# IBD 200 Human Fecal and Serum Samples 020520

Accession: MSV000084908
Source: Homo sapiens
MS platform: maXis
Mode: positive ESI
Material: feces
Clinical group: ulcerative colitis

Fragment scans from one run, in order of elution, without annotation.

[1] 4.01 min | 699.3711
* 89.0586 / 69
* 133.0859 / 115
* 134.0882 / 16
* 177.1117 / 62
* 199.0928 / 15
* 217.0999 / 19
* 221.1379 / 19
* 261.1307 / 31
* 287.1476 / 15
* 305.1571 / 32
* 331.1743 / 19
* 349.1824 / 38
* 375.2028 / 21
* 393.2074 / 40
* 437.2346 / 46
* 438.2376 / 19
* 481.2615 / 38
* 525.2883 / 37
* 569.3214 / 20
* 644.0025 / 15
* 652.3062 / 13
* 688.3884 / 43
* 688.8903 / 28
* 696.3658 / 124
* 696.8683 / 85
* 697.3781 / 46
* 697.8707 / 26
* 699.3767 / 999

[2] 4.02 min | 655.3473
* 87.0434 / 23
* 89.0590 / 121
* 133.0847 / 191
* 137.0598 / 11
* 155.0687 / 13
* 175.0959 / 14
* 177.1115 / 76
* 195.1234 / 15
* 221.1364 / 19
* 239.1494 / 23
* 243.1202 / 16
* 261.1311 / 23
* 283.1719 / 17
* 287.1483 / 18
* 305.1555 / 26
* 327.2000 / 13
* 331.1733 / 17
* 349.1827 / 22
* 375.1985 / 14
* 393.2077 / 23
* 437.2359 / 34
* 481.2590 / 28
* 525.2863 / 12
* 644.8662 / 15
* 652.3427 / 134
* 652.8462 / 91
* 653.3435 / 28
* 655.3507 / 999

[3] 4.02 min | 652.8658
* 87.0439 / 73
* 89.0594 / 521
* 131.0698 / 73
* 133.0858 / 999
* 134.0883 / 91
* 155.0685 / 76
* 177.1110 / 500
* 195.1202 / 119
* 217.1024 / 108
* 221.1369 / 118
* 239.1454 / 94
* 243.1239 / 96
* 261.1325 / 144
* 283.1750 / 103
* 287.1472 / 128
* 305.1569 / 134
* 327.2017 / 84
* 331.1744 / 98
* 349.1818 / 133
* 371.2207 / 74
* 375.2032 / 85
* 393.2108 / 101
* 419.2281 / 75
* 437.2379 / 118
* 481.2608 / 145
* 525.2889 / 87
* 644.3617 / 194
* 644.8628 / 142

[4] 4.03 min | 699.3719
* 89.0596 / 125
* 133.0853 / 169
* 175.0974 / 26
* 177.1105 / 92
* 221.1373 / 30
* 261.1262 / 16
* 283.1768 / 23
* 287.1491 / 35
* 305.1551 / 33
* 309.1904 / 16
* 327.2009 / 19
* 331.1783 / 31
* 349.1846 / 29
* 393.2131 / 37
* 419.2260 / 20
* 437.2360 / 49
* 463.2571 / 16
* 481.2644 / 30
* 525.2827 / 28
* 569.3142 / 21
* 613.3386 / 17
* 688.3866 / 34
* 688.8856 / 22
* 689.3806 / 19
* 696.3685 / 109
* 696.8755 / 93
* 697.3809 / 41
* 699.3767 / 999

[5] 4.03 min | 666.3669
* 87.0444 / 104
* 89.0594 / 560
* 131.0692 / 89
* 133.0848 / 999
* 134.0923 / 140
* 155.0699 / 84
* 175.0959 / 89
* 177.1115 / 363
* 199.0962 / 87
* 217.1037 / 144
* 221.1365 / 109
* 239.1450 / 82
* 243.1213 / 111
* 261.1301 / 184
* 283.1744 / 103
* 287.1502 / 111
* 305.1567 / 236
* 331.1794 / 91
* 349.1833 / 169
* 375.1967 / 98
* 393.2057 / 153
* 437.2382 / 278
* 481.2600 / 277
* 633.3452 / 106
* 641.8231 / 77
* 663.3364 / 149
* 663.8441 / 105
* 666.3723 / 177

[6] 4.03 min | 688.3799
* 87.0431 / 170
* 89.0592 / 865
* 133.0860 / 999
* 177.1115 / 511
* 219.1247 / 144
* 261.1293 / 213
* 287.1479 / 166
* 305.1554 / 385
* 327.1977 / 175
* 331.1779 / 182
* 349.1836 / 259
* 375.2037 / 175
* 393.2151 / 265
* 395.2217 / 127
* 437.2349 / 479
* 481.2570 / 415
* 525.2885 / 237
* 655.3530 / 857
* 655.8516 / 451
* 656.3589 / 232
* 663.3356 / 354
* 663.8380 / 391
* 664.3309 / 295
* 685.3562 / 557
* 685.8512 / 339
* 686.3513 / 208
* 686.8561 / 164
* 688.3860 / 145

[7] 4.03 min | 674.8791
* 87.0438 / 89
* 89.0599 / 479
* 90.0629 / 64
* 133.0852 / 999
* 134.0888 / 94
* 155.0693 / 89
* 175.0953 / 79
* 177.1113 / 439
* 199.0951 / 115
* 217.1048 / 136
* 239.1459 / 72
* 243.1218 / 119
* 261.1307 / 78
* 287.1478 / 131
* 305.1558 / 255
* 327.1998 / 106
* 331.1738 / 178
* 349.1820 / 175
* 371.2234 / 71
* 375.2012 / 129
* 393.2074 / 192
* 415.2531 / 90
* 437.2334 / 143
* 481.2637 / 154
* 525.2899 / 92
* 666.3726 / 293
* 666.8731 / 328
* 667.3741 / 77

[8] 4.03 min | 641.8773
* 87.0420 / 155
* 89.0591 / 746
* 90.0629 / 87
* 111.0423 / 165
* 131.0688 / 87
* 133.0850 / 999
* 151.0997 / 84
* 166.0877 / 100
* 175.0972 / 115
* 177.1128 / 352
* 217.1039 / 164
* 221.1382 / 104
* 239.1491 / 87
* 243.1210 / 200
* 261.1304 / 105
* 283.1746 / 133
* 287.1459 / 159
* 303.1683 / 107
* 305.1553 / 284
* 331.1755 / 85
* 349.1824 / 334
* 393.2121 / 342
* 437.2404 / 257
* 481.2623 / 467
* 525.2896 / 161
* 569.3124 / 130
* 591.2928 / 89
* 640.3361 / 152

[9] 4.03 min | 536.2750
* 87.0549 / 25
* 89.0594 / 57
* 133.0837 / 47
* 166.0858 / 35
* 177.1112 / 33
* 180.1024 / 43
* 303.1696 / 76
* 331.1745 / 29
* 411.1668 / 30
* 479.2415 / 38
* 501.2077 / 26
* 503.3458 / 25
* 533.1566 / 32
* 536.2800 / 999

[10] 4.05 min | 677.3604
* 87.0435 / 12
* 89.0592 / 93
* 133.0852 / 131
* 134.0899 / 11
* 177.1118 / 50
* 199.0952 / 13
* 217.1041 / 19
* 243.1227 / 17
* 261.1307 / 19
* 283.1733 / 11
* 287.1485 / 17
* 305.1573 / 24
* 331.1747 / 14
* 349.1843 / 27
* 375.2017 / 14
* 393.2084 / 21
* 419.2280 / 16
* 437.2356 / 24
* 481.2619 / 19
* 525.2876 / 18
* 666.3715 / 38
* 666.8741 / 17
* 667.3732 / 11
* 674.3564 / 115
* 674.8575 / 87
* 675.3582 / 53
* 675.8546 / 15
* 677.3644 / 999

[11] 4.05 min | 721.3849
* 89.0592 / 55
* 131.0701 / 19
* 133.0854 / 143
* 134.0885 / 15
* 155.0696 / 22
* 175.0941 / 16
* 177.1111 / 76
* 217.1066 / 14
* 221.1391 / 33
* 261.1266 / 20
* 305.1577 / 37
* 349.1829 / 35
* 375.2003 / 22
* 393.2089 / 48
* 437.2376 / 36
* 481.2612 / 49
* 525.2916 / 32
* 569.3200 / 14
* 677.3647 / 20
* 688.3896 / 17
* 710.4020 / 48
* 710.9034 / 25
* 711.3935 / 35
* 718.3810 / 138
* 718.8938 / 94
* 719.3959 / 40
* 719.8809 / 26
* 721.3903 / 999

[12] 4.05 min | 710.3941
* 89.0587 / 570
* 133.0848 / 999
* 177.1122 / 397
* 221.1341 / 101
* 239.1438 / 93
* 243.1225 / 119
* 287.1511 / 102
* 305.1595 / 167
* 327.1977 / 161
* 349.1804 / 334
* 375.1961 / 143
* 393.2069 / 213
* 419.2229 / 151
* 437.2371 / 371
* 481.2609 / 308
* 525.2874 / 186
* 569.3198 / 223
* 613.3414 / 93
* 677.3641 / 748
* 677.8605 / 543
* 678.3596 / 175
* 678.8765 / 89
* 685.3439 / 685
* 685.8456 / 276
* 686.3521 / 243
* 707.3572 / 266
* 707.8579 / 151
* 710.3939 / 193

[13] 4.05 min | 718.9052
* 87.0432 / 92
* 89.0583 / 360
* 131.0698 / 70
* 133.0851 / 999
* 134.0868 / 111
* 175.0975 / 74
* 177.1117 / 669
* 178.1136 / 80
* 221.1363 / 193
* 243.1172 / 64
* 261.1303 / 173
* 276.1569 / 74
* 283.1730 / 64
* 287.1467 / 75
* 305.1570 / 156
* 331.1704 / 77
* 349.1856 / 168
* 371.2260 / 89
* 375.1932 / 108
* 393.2095 / 309
* 437.2299 / 189
* 459.2696 / 62
* 481.2667 / 200
* 525.2961 / 117
* 569.3112 / 87
* 613.3434 / 70
* 710.3975 / 127
* 710.8988 / 137

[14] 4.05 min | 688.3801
* 87.0422 / 105
* 89.0595 / 553
* 111.0434 / 77
* 133.0855 / 999
* 155.0705 / 69
* 177.1127 / 429
* 178.1158 / 62
* 217.1043 / 117
* 221.1371 / 102
* 239.1485 / 87
* 243.1205 / 105
* 261.1297 / 213
* 283.1765 / 69
* 287.1440 / 90
* 305.1588 / 189
* 331.1745 / 102
* 349.1825 / 205
* 375.2012 / 97
* 393.2096 / 242
* 437.2368 / 216
* 481.2596 / 166
* 525.2913 / 106
* 655.3488 / 107
* 663.3345 / 93
* 663.8360 / 67
* 685.3450 / 166
* 685.8547 / 175
* 688.3832 / 201

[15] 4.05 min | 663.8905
* 87.0441 / 86
* 89.0592 / 541
* 131.0700 / 76
* 133.0848 / 999
* 134.0881 / 98
* 155.0707 / 97
* 175.0956 / 96
* 177.1108 / 407
* 178.1126 / 68
* 199.0947 / 75
* 210.1137 / 69
* 217.1033 / 138
* 221.1366 / 103
* 243.1195 / 137
* 261.1302 / 210
* 283.1768 / 74
* 287.1467 / 104
* 305.1582 / 283
* 327.1975 / 76
* 331.1732 / 69
* 349.1826 / 248
* 375.2006 / 137
* 393.2100 / 211
* 415.2254 / 64
* 437.2329 / 233
* 481.2590 / 229
* 525.2893 / 160
* 569.3112 / 116

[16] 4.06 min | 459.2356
* 87.0435 / 182
* 89.0589 / 667
* 113.0579 / 121
* 116.0727 / 122
* 124.0760 / 121
* 133.0840 / 509
* 148.0722 / 122
* 166.1277 / 124
* 177.1118 / 154
* 180.0963 / 108
* 181.1017 / 119
* 189.0378 / 107
* 243.1233 / 142
* 255.1189 / 112
* 261.1302 / 133
* 277.0967 / 133
* 305.1595 / 185
* 338.1197 / 133
* 349.1821 / 311
* 393.2107 / 392
* 417.2087 / 117
* 437.2332 / 457
* 457.2319 / 919
* 459.2376 / 999

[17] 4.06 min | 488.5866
* 89.0591 / 526
* 90.0628 / 80
* 133.0870 / 201
* 144.0771 / 189
* 177.1089 / 114
* 180.1046 / 102
* 217.1127 / 72
* 244.0907 / 71
* 261.1258 / 115
* 263.1372 / 110
* 271.1144 / 75
* 303.1353 / 75
* 305.1556 / 173
* 318.1746 / 72
* 349.1844 / 222
* 363.1520 / 141
* 393.2096 / 183
* 411.1265 / 84
* 437.2332 / 327
* 438.2351 / 98
* 471.9084 / 89
* 477.2265 / 103
* 481.2586 / 231
* 482.2606 / 126
* 485.8687 / 89
* 486.5864 / 651
* 486.9211 / 214
* 488.5884 / 999

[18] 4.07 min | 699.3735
* 87.0439 / 16
* 89.0591 / 67
* 131.0687 / 10
* 133.0855 / 139
* 177.1111 / 46
* 221.1371 / 15
* 261.1319 / 15
* 283.1744 / 11
* 287.1503 / 12
* 305.1570 / 21
* 331.1772 / 10
* 349.1841 / 26
* 371.2260 / 11
* 375.2009 / 12
* 393.2093 / 22
* 419.2265 / 10
* 437.2361 / 22
* 463.2541 / 11
* 481.2633 / 23
* 525.2853 / 17
* 569.3160 / 10
* 688.3893 / 36
* 688.8889 / 28
* 689.3907 / 13
* 696.3682 / 115
* 696.8741 / 89
* 697.3762 / 34
* 699.3774 / 999

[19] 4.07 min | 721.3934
* 87.0428 / 48
* 89.0594 / 143
* 131.0700 / 30
* 133.0851 / 327
* 134.0887 / 27
* 177.1113 / 139
* 221.1389 / 54
* 239.1485 / 32
* 261.1310 / 31
* 283.1783 / 39
* 287.1490 / 27
* 327.2002 / 35
* 331.1757 / 34
* 349.1838 / 36
* 371.2268 / 37
* 375.2043 / 39
* 393.2075 / 41
* 415.2520 / 31
* 437.2325 / 28
* 463.2526 / 28
* 481.2614 / 43
* 525.2867 / 35
* 710.4045 / 49
* 710.9054 / 28
* 718.3796 / 143
* 718.8834 / 112
* 719.3952 / 48
* 721.3903 / 999

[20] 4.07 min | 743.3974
* 87.0439 / 17
* 89.0594 / 78
* 133.0850 / 188
* 177.1110 / 101
* 221.1380 / 24
* 261.1275 / 19
* 265.1626 / 17
* 305.1548 / 43
* 331.1713 / 44
* 349.1844 / 50
* 375.1974 / 17
* 376.2066 / 19
* 393.2110 / 44
* 419.2271 / 20
* 437.2398 / 30
* 463.2508 / 18
* 481.2647 / 47
* 507.2785 / 21
* 525.2849 / 20
* 569.3072 / 20
* 613.3376 / 27
* 732.4152 / 67
* 732.9122 / 38
* 733.4166 / 22
* 740.3906 / 113
* 740.9044 / 110
* 741.4033 / 89
* 743.4037 / 999

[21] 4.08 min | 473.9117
* 87.0430 / 110
* 89.0588 / 177
* 99.0471 / 58
* 113.0594 / 67
* 128.0708 / 45
* 133.0847 / 284
* 166.0878 / 81
* 180.1009 / 129
* 181.0958 / 50
* 182.0898 / 168
* 217.1037 / 75
* 261.1317 / 80
* 287.1445 / 134
* 303.1712 / 71
* 305.1571 / 85
* 307.1381 / 88
* 331.1672 / 72
* 347.1734 / 405
* 348.1790 / 69
* 349.1801 / 118
* 382.1894 / 49
* 393.2102 / 238
* 437.2358 / 180
* 445.2341 / 44
* 471.9045 / 320
* 472.1988 / 48
* 472.2475 / 559
* 473.9137 / 999

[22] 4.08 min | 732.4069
* 89.0590 / 644
* 133.0850 / 999
* 177.1107 / 484
* 217.1023 / 113
* 221.1384 / 148
* 243.1237 / 137
* 305.1578 / 260
* 309.1865 / 142
* 349.1839 / 200
* 375.1992 / 132
* 393.2114 / 259
* 415.2527 / 134
* 419.2296 / 135
* 437.2340 / 352
* 463.2540 / 172
* 481.2657 / 378
* 525.2901 / 159
* 569.3110 / 150
* 699.3777 / 803
* 699.8799 / 684
* 700.3762 / 152
* 707.3651 / 699
* 707.8650 / 330
* 708.3647 / 233
* 729.3741 / 316
* 729.8839 / 216
* 730.3782 / 279
* 732.4104 / 275

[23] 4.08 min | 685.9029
* 87.0430 / 73
* 89.0594 / 543
* 111.0444 / 73
* 131.0715 / 68
* 133.0851 / 999
* 137.0594 / 68
* 175.0941 / 80
* 177.1127 / 422
* 199.0936 / 69
* 217.1058 / 127
* 221.1369 / 75
* 243.1211 / 112
* 261.1294 / 199
* 283.1745 / 104
* 287.1472 / 111
* 305.1548 / 250
* 331.1747 / 137
* 349.1820 / 272
* 350.1887 / 78
* 375.2019 / 98
* 393.2080 / 201
* 394.2193 / 62
* 419.2280 / 90
* 437.2349 / 235
* 481.2582 / 200
* 525.2878 / 267
* 569.3154 / 121
* 685.9022 / 82

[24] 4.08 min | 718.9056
* 87.0439 / 150
* 89.0590 / 477
* 131.0701 / 69
* 133.0856 / 999
* 134.0898 / 93
* 175.0968 / 76
* 177.1117 / 526
* 217.1053 / 68
* 221.1396 / 88
* 239.1474 / 101
* 243.1233 / 106
* 261.1320 / 100
* 265.1647 / 85
* 283.1732 / 96
* 287.1494 / 159
* 305.1581 / 87
* 309.1902 / 67
* 327.2015 / 79
* 349.1829 / 139
* 375.2050 / 91
* 393.2082 / 171
* 419.2293 / 103
* 437.2446 / 104
* 481.2605 / 166
* 507.2774 / 64
* 525.2887 / 105
* 710.4011 / 240
* 710.9072 / 138

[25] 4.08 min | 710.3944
* 89.0594 / 705
* 131.0699 / 110
* 133.0854 / 999
* 155.0685 / 65
* 173.0791 / 80
* 175.0974 / 104
* 177.1117 / 623
* 217.1055 / 79
* 221.1361 / 116
* 239.1507 / 84
* 243.1218 / 114
* 261.1343 / 135
* 283.1734 / 107
* 305.1584 / 225
* 309.1903 / 65
* 327.1885 / 82
* 331.1743 / 70
* 349.1829 / 181
* 375.1964 / 104
* 393.2069 / 271
* 419.2309 / 69
* 437.2336 / 189
* 481.2635 / 240
* 525.2910 / 145
* 677.3688 / 78
* 707.3661 / 113
* 707.8632 / 116
* 710.3915 / 127

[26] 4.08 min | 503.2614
* 89.0585 / 288
* 133.0842 / 149
* 134.0886 / 123
* 166.0851 / 91
* 177.1094 / 158
* 180.0993 / 121
* 217.1061 / 135
* 219.1254 / 63
* 221.1374 / 125
* 261.1281 / 66
* 305.1577 / 124
* 306.1562 / 52
* 331.1841 / 58
* 349.1848 / 115
* 350.1841 / 66
* 371.1586 / 51
* 393.2073 / 188
* 437.2376 / 301
* 479.2325 / 50
* 481.2593 / 338
* 482.2645 / 54
* 488.9450 / 50
* 491.9064 / 104
* 492.2476 / 76
* 501.1695 / 65
* 501.2594 / 526
* 501.5956 / 488
* 503.2648 / 999

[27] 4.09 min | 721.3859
* 87.0442 / 13
* 89.0593 / 73
* 131.0691 / 12
* 133.0853 / 143
* 134.0883 / 11
* 177.1107 / 62
* 221.1358 / 15
* 243.1230 / 17
* 261.1303 / 15
* 265.1623 / 10
* 287.1494 / 14
* 305.1581 / 22
* 331.1769 / 19
* 349.1831 / 23
* 375.2022 / 14
* 393.2081 / 25
* 437.2364 / 23
* 463.2496 / 13
* 481.2602 / 23
* 525.2872 / 19
* 569.3183 / 17
* 710.3983 / 47
* 710.8986 / 34
* 711.4067 / 19
* 718.3806 / 113
* 718.8851 / 102
* 719.3878 / 48
* 721.3898 / 999

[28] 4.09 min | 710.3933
* 87.0431 / 143
* 89.0591 / 534
* 131.0683 / 108
* 133.0851 / 999
* 134.0891 / 97
* 155.0690 / 78
* 175.0964 / 131
* 177.1117 / 407
* 199.0968 / 61
* 221.1371 / 129
* 243.1219 / 72
* 261.1294 / 142
* 283.1729 / 69
* 287.1489 / 120
* 305.1542 / 179
* 327.1998 / 80
* 331.1740 / 111
* 349.1832 / 219
* 371.2280 / 88
* 375.1985 / 77
* 393.2081 / 174
* 419.2273 / 75
* 437.2358 / 206
* 481.2609 / 231
* 525.2902 / 158
* 569.3084 / 120
* 707.8645 / 59
* 710.3929 / 197

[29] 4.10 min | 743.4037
* 89.0592 / 180
* 131.0689 / 47
* 133.0852 / 352
* 175.0941 / 30
* 177.1113 / 193
* 221.1381 / 60
* 239.1484 / 52
* 243.1215 / 25
* 283.1755 / 53
* 287.1463 / 26
* 305.1563 / 45
* 327.1984 / 40
* 331.1740 / 23
* 349.1854 / 36
* 371.2253 / 30
* 415.2517 / 40
* 419.2229 / 38
* 437.2397 / 34
* 459.2822 / 26
* 481.2625 / 38
* 525.2869 / 32
* 732.4131 / 107
* 732.9083 / 69
* 733.4149 / 44
* 740.3960 / 182
* 740.8963 / 130
* 741.4150 / 82
* 743.4037 / 999

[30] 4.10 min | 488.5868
* 86.0952 / 32
* 87.0434 / 35
* 89.0591 / 191
* 95.0484 / 36
* 111.0427 / 36
* 131.0720 / 25
* 133.0851 / 247
* 137.0582 / 35
* 144.0766 / 43
* 166.0883 / 50
* 173.0784 / 47
* 177.1090 / 53
* 217.1082 / 44
* 243.1217 / 50
* 261.1306 / 68
* 305.1630 / 52
* 349.1800 / 74
* 363.1498 / 27
* 393.2058 / 57
* 394.2159 / 27
* 437.2373 / 154
* 438.2414 / 36
* 481.2654 / 139
* 482.2659 / 70
* 485.1720 / 28
* 486.5828 / 395
* 486.9175 / 311
* 488.5902 / 999

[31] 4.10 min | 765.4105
* 89.0587 / 93
* 131.0684 / 25
* 133.0858 / 167
* 177.1111 / 104
* 221.1341 / 25
* 243.1207 / 24
* 261.1320 / 30
* 265.1614 / 36
* 287.1485 / 22
* 305.1557 / 29
* 331.1726 / 32
* 349.1810 / 37
* 371.2266 / 24
* 393.2054 / 36
* 437.2402 / 31
* 481.2627 / 37
* 482.2678 / 29
* 507.2777 / 25
* 525.2850 / 50
* 569.3129 / 37
* 754.4253 / 71
* 754.9312 / 40
* 755.4262 / 44
* 762.4084 / 139
* 762.9113 / 129
* 763.4179 / 40
* 763.9081 / 29
* 765.4154 / 999

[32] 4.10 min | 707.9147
* 87.0449 / 92
* 89.0594 / 685
* 131.0698 / 144
* 133.0851 / 999
* 155.0700 / 73
* 177.1122 / 568
* 195.1238 / 68
* 199.0970 / 84
* 217.1043 / 74
* 221.1377 / 131
* 243.1217 / 121
* 261.1288 / 131
* 283.1720 / 110
* 287.1470 / 143
* 305.1590 / 178
* 327.2027 / 78
* 331.1727 / 145
* 349.1829 / 150
* 371.2280 / 85
* 375.2033 / 136
* 393.2087 / 276
* 415.2534 / 70
* 437.2372 / 207
* 481.2620 / 265
* 525.2894 / 236
* 526.2852 / 64
* 569.3142 / 107
* 613.3314 / 90

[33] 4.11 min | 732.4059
* 89.0589 / 468
* 133.0851 / 999
* 134.0903 / 81
* 173.0784 / 68
* 177.1117 / 438
* 221.1074 / 58
* 221.1378 / 164
* 239.1482 / 60
* 243.1223 / 86
* 261.1300 / 122
* 265.1624 / 100
* 283.1748 / 76
* 287.1469 / 84
* 305.1559 / 160
* 309.1923 / 60
* 331.1731 / 91
* 349.1838 / 193
* 375.2020 / 85
* 393.2132 / 183
* 419.2264 / 91
* 437.2331 / 204
* 481.2624 / 192
* 525.2891 / 138
* 569.3130 / 58
* 699.3807 / 85
* 729.3779 / 175
* 729.8813 / 191
* 732.4087 / 197

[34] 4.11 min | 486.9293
* 87.0441 / 153
* 89.0597 / 999
* 99.0461 / 208
* 111.0446 / 147
* 133.0854 / 885
* 137.0608 / 165
* 166.0879 / 118
* 173.0772 / 210
* 177.1104 / 383
* 180.1007 / 226
* 199.0940 / 167
* 243.1195 / 114
* 261.1288 / 406
* 303.1707 / 114
* 305.1565 / 200
* 325.1509 / 126
* 345.1415 / 254
* 349.1859 / 234
* 362.1831 / 116
* 363.1538 / 128
* 393.2098 / 145
* 394.2178 / 210
* 437.2371 / 586
* 438.2349 / 176
* 467.2973 / 136
* 481.2614 / 546
* 484.3022 / 798
* 485.3029 / 169

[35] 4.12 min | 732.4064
* 89.0592 / 523
* 133.0853 / 999
* 155.0701 / 67
* 175.0956 / 68
* 177.1114 / 481
* 221.1365 / 146
* 239.1481 / 72
* 243.1224 / 89
* 261.1298 / 80
* 265.1640 / 69
* 283.1753 / 116
* 287.1477 / 87
* 305.1583 / 196
* 327.2020 / 113
* 331.1729 / 145
* 349.1824 / 189
* 375.2000 / 77
* 393.2069 / 231
* 419.2242 / 65
* 437.2351 / 170
* 438.2376 / 83
* 481.2592 / 180
* 525.2871 / 172
* 569.3145 / 98
* 613.3394 / 69
* 729.3746 / 101
* 729.8832 / 75
* 732.4099 / 271

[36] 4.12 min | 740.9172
* 87.0437 / 105
* 89.0590 / 490
* 133.0849 / 999
* 175.0949 / 91
* 177.1111 / 595
* 199.0980 / 99
* 219.1214 / 88
* 221.1376 / 137
* 243.1176 / 90
* 261.1297 / 104
* 265.1653 / 101
* 283.1778 / 104
* 287.1494 / 113
* 305.1559 / 96
* 327.2005 / 114
* 331.1733 / 91
* 349.1809 / 212
* 371.2278 / 121
* 375.2004 / 122
* 393.2076 / 133
* 437.2342 / 87
* 463.2545 / 112
* 481.2605 / 177
* 525.2860 / 142
* 569.3178 / 109
* 732.4138 / 315
* 732.9164 / 364
* 733.4139 / 145

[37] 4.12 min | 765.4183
* 87.0430 / 23
* 89.0589 / 108
* 131.0699 / 27
* 133.0850 / 294
* 175.0955 / 34
* 177.1109 / 158
* 221.1385 / 61
* 261.1286 / 31
* 283.1738 / 35
* 305.1587 / 23
* 327.1975 / 33
* 349.1828 / 44
* 371.2273 / 33
* 375.2017 / 34
* 393.2090 / 37
* 437.2285 / 36
* 459.2797 / 34
* 463.2538 / 31
* 507.2796 / 27
* 525.2877 / 37
* 551.3035 / 23
* 754.4314 / 52
* 754.9266 / 69
* 755.4284 / 45
* 762.4055 / 120
* 762.9169 / 102
* 763.4131 / 52
* 765.4164 / 999

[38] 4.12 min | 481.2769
* 87.0430 / 147
* 89.0589 / 744
* 90.0630 / 58
* 91.0462 / 100
* 99.0429 / 81
* 102.0662 / 72
* 111.0424 / 94
* 124.0806 / 58
* 133.0847 / 999
* 137.0588 / 69
* 144.0767 / 54
* 155.0960 / 66
* 157.0874 / 52
* 175.0966 / 66
* 177.1114 / 438
* 180.1010 / 79
* 195.1239 / 51
* 239.1449 / 116
* 283.1723 / 62
* 287.1501 / 73
* 338.1266 / 64
* 349.1860 / 76
* 358.1871 / 62
* 359.1979 / 56
* 371.2281 / 70
* 417.2051 / 64
* 437.2324 / 111
* 481.2700 / 86

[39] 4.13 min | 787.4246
* 89.0597 / 120
* 133.0843 / 275
* 177.1110 / 144
* 221.1366 / 28
* 261.1270 / 25
* 283.1762 / 26
* 305.1570 / 35
* 327.2019 / 60
* 331.1726 / 23
* 349.1824 / 34
* 371.2278 / 27
* 375.2007 / 37
* 393.2093 / 63
* 415.2502 / 33
* 419.2222 / 26
* 437.2390 / 53
* 463.2488 / 32
* 481.2622 / 37
* 525.2812 / 69
* 569.3074 / 35
* 613.3428 / 25
* 776.4404 / 66
* 776.9467 / 48
* 777.4415 / 43
* 784.4233 / 90
* 784.9243 / 127
* 785.4456 / 119
* 787.4272 / 999

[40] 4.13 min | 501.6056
* 87.0445 / 193
* 89.0595 / 524
* 95.0481 / 160
* 113.0607 / 122
* 131.0718 / 141
* 133.0854 / 999
* 135.0709 / 94
* 155.0700 / 143
* 157.0819 / 114
* 166.0891 / 102
* 177.1072 / 145
* 180.1029 / 157
* 199.0948 / 128
* 217.1010 / 161
* 261.1319 / 432
* 265.1406 / 130
* 303.1680 / 98
* 305.1546 / 242
* 349.1806 / 276
* 374.1874 / 109
* 393.2058 / 386
* 394.2094 / 113
* 437.2355 / 478
* 438.2381 / 183
* 481.2586 / 542
* 482.2664 / 166
* 483.2617 / 84
* 492.2533 / 123

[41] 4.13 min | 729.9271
* 87.0445 / 143
* 89.0596 / 374
* 131.0682 / 93
* 133.0851 / 999
* 137.0584 / 68
* 155.0702 / 70
* 175.0958 / 139
* 177.1098 / 348
* 199.0942 / 103
* 243.1226 / 101
* 261.1300 / 94
* 265.1630 / 70
* 283.1741 / 108
* 287.1512 / 104
* 305.1555 / 104
* 327.1985 / 140
* 331.1739 / 138
* 349.1814 / 170
* 371.2313 / 76
* 375.1977 / 123
* 393.2099 / 229
* 419.2299 / 74
* 437.2355 / 271
* 481.2638 / 242
* 525.2881 / 154
* 526.2916 / 87
* 569.3140 / 115
* 613.3325 / 72

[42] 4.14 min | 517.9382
* 87.0440 / 14
* 89.0592 / 82
* 99.0416 / 14
* 131.0727 / 13
* 133.0845 / 134
* 144.0762 / 43
* 155.0663 / 19
* 166.0895 / 12
* 177.1111 / 56
* 180.1028 / 14
* 217.1049 / 28
* 221.1352 / 16
* 261.1285 / 37
* 305.1589 / 34
* 349.1847 / 62
* 393.2111 / 50
* 394.2085 / 17
* 419.2279 / 15
* 437.2343 / 103
* 438.2384 / 26
* 459.2292 / 12
* 481.2622 / 97
* 514.2673 / 13
* 515.9370 / 306
* 516.2718 / 161
* 517.9411 / 999

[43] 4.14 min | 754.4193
* 87.0431 / 77
* 89.0590 / 244
* 131.0680 / 62
* 133.0853 / 999
* 134.0868 / 68
* 175.0978 / 81
* 177.1110 / 402
* 221.1380 / 117
* 243.1230 / 72
* 261.1301 / 94
* 265.1631 / 87
* 283.1772 / 66
* 287.1478 / 92
* 305.1557 / 138
* 331.1710 / 60
* 349.1823 / 213
* 371.2291 / 57
* 375.1949 / 68
* 393.2085 / 145
* 419.2265 / 95
* 437.2347 / 145
* 481.2623 / 148
* 525.2853 / 92
* 526.2892 / 54
* 569.3137 / 106
* 751.3888 / 59
* 752.8934 / 55
* 754.4207 / 212

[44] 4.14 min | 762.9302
* 87.0437 / 107
* 89.0595 / 526
* 131.0694 / 113
* 133.0852 / 999
* 134.0892 / 147
* 177.1111 / 542
* 221.1360 / 127
* 243.1237 / 140
* 261.1304 / 78
* 265.1643 / 139
* 283.1769 / 101
* 305.1550 / 158
* 327.1992 / 98
* 349.1830 / 155
* 371.2282 / 117
* 375.2013 / 109
* 393.2060 / 129
* 419.2250 / 131
* 437.2390 / 104
* 463.2523 / 89
* 481.2617 / 122
* 525.2859 / 138
* 613.3381 / 135
* 751.9457 / 86
* 754.4268 / 438
* 754.9268 / 319
* 755.4263 / 159
* 762.9223 / 551

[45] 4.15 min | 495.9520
* 87.0429 / 247
* 89.0598 / 993
* 90.0640 / 64
* 91.0460 / 94
* 99.0453 / 73
* 111.0425 / 72
* 113.0575 / 73
* 115.0753 / 48
* 124.0796 / 68
* 131.0700 / 127
* 133.0849 / 999
* 134.0869 / 62
* 137.0592 / 85
* 173.0796 / 52
* 175.0968 / 63
* 177.1129 / 305
* 195.1219 / 60
* 206.0792 / 47
* 221.1362 / 64
* 239.1466 / 52
* 245.1354 / 53
* 349.1779 / 118
* 374.1833 / 110
* 375.2086 / 53
* 393.2148 / 54
* 419.2321 / 81
* 437.2379 / 111
* 481.2642 / 108

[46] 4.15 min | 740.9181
* 87.0432 / 85
* 89.0590 / 586
* 133.0850 / 999
* 175.0950 / 72
* 177.1108 / 682
* 199.0967 / 65
* 221.1382 / 199
* 239.1497 / 146
* 243.1227 / 143
* 265.1622 / 94
* 283.1722 / 176
* 287.1474 / 91
* 305.1577 / 70
* 309.1911 / 61
* 327.2004 / 123
* 331.1757 / 109
* 349.1826 / 84
* 371.2252 / 102
* 375.2034 / 106
* 415.2533 / 140
* 419.2263 / 70
* 459.2860 / 88
* 463.2549 / 87
* 503.3059 / 88
* 525.2952 / 63
* 547.3279 / 64
* 551.3021 / 63
* 732.4034 / 106

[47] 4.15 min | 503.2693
* 87.0436 / 92
* 89.0599 / 689
* 91.0462 / 86
* 111.0454 / 124
* 133.0864 / 769
* 134.0911 / 117
* 155.0702 / 133
* 173.0789 / 97
* 175.0944 / 89
* 177.1115 / 249
* 180.1012 / 102
* 199.1004 / 106
* 217.1052 / 163
* 239.1487 / 83
* 261.1291 / 87
* 287.1504 / 148
* 305.1572 / 162
* 306.1618 / 69
* 349.1842 / 242
* 371.2204 / 91
* 393.2065 / 233
* 394.2112 / 74
* 419.2255 / 77
* 437.2352 / 332
* 481.2642 / 355
* 501.2564 / 395
* 501.5917 / 113
* 503.2629 / 999

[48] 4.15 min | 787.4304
* 87.0431 / 25
* 89.0598 / 131
* 131.0705 / 25
* 133.0852 / 380
* 134.0903 / 25
* 175.0956 / 31
* 177.1104 / 148
* 178.1117 / 29
* 199.0953 / 27
* 221.1381 / 34
* 283.1745 / 24
* 305.1601 / 37
* 331.1795 / 25
* 349.1819 / 42
* 371.2289 / 28
* 393.2134 / 34
* 415.2492 / 41
* 419.2296 / 39
* 437.2358 / 36
* 481.2562 / 54
* 525.2891 / 37
* 569.3104 / 34
* 776.4354 / 55
* 776.9427 / 75
* 784.4185 / 123
* 784.9397 / 121
* 785.4475 / 67
* 787.4298 / 999

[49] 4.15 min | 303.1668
* 79.0557 / 72
* 81.0576 / 35
* 82.0614 / 40
* 96.0803 / 120
* 106.0641 / 86
* 110.0939 / 54
* 120.0797 / 224
* 121.0867 / 238
* 124.0748 / 417
* 125.0794 / 37
* 134.0936 / 39
* 136.1121 / 86
* 138.0908 / 137
* 139.0056 / 32
* 148.0754 / 63
* 149.0805 / 34
* 162.0900 / 43
* 166.0875 / 45
* 170.0950 / 31
* 180.1018 / 999
* 181.1031 / 67
* 228.0818 / 48

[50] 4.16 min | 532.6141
* 87.0434 / 42
* 89.0595 / 173
* 133.0847 / 126
* 134.0891 / 18
* 144.0746 / 27
* 177.1100 / 38
* 180.1015 / 26
* 195.1241 / 15
* 217.1027 / 27
* 261.1331 / 39
* 265.1349 / 16
* 303.1674 / 17
* 305.1563 / 44
* 349.1801 / 31
* 393.2102 / 76
* 437.2332 / 65
* 481.2609 / 109
* 482.2614 / 22
* 492.2597 / 20
* 521.2559 / 16
* 525.2874 / 73
* 530.6116 / 303
* 530.9427 / 245
* 532.6155 / 999

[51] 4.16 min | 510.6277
* 83.0503 / 40
* 87.0438 / 140
* 89.0595 / 981
* 90.0628 / 58
* 95.0471 / 46
* 99.0449 / 44
* 111.0427 / 90
* 113.0589 / 121
* 124.0793 / 95
* 131.0705 / 72
* 133.0851 / 999
* 134.0885 / 65
* 137.0583 / 92
* 177.1118 / 209
* 195.1205 / 48
* 199.0962 / 82
* 221.1375 / 56
* 239.1516 / 53
* 243.1216 / 45
* 261.1360 / 41
* 283.1747 / 66
* 305.1603 / 81
* 327.2024 / 72
* 331.1751 / 53
* 393.2061 / 68
* 419.2266 / 69
* 437.2313 / 166
* 481.2629 / 115
